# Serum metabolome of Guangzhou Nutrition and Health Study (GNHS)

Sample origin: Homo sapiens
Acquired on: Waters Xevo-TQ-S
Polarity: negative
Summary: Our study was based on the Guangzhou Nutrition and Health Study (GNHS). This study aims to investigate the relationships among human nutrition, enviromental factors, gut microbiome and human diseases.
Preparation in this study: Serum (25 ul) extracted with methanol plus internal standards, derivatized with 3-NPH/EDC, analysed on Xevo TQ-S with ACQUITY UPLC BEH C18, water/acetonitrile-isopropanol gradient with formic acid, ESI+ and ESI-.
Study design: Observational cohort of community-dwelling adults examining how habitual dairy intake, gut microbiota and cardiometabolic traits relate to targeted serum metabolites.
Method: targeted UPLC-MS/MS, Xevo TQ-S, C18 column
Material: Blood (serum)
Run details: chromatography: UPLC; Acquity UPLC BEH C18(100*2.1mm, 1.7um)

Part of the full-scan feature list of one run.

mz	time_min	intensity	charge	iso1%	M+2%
222.000	5.05	1.8e4	-	-	-
418.900	5.18	1.7e4	-	-	-
222.000	5.29	2.3e5	-	-	-
225.000	5.39	1.9e6	-	-	-
222.000	5.40	8.6e4	-	-	-
404.100	5.56	3.1e3	-	-	-
499.000	5.62	8.9e2	-	-	-
225.000	5.63	2.2e3	-	-	-
398.100	5.72	1.6e6	-	-	-
286.000	5.78	9.1e3	-	-	-
286.000	5.82	4.3e3	-	-	-
398.100	5.86	2.3e3	-	-	-
225.000	5.93	8.1e3	-	-	-
373.000	5.94	2.6e4	-	-	-
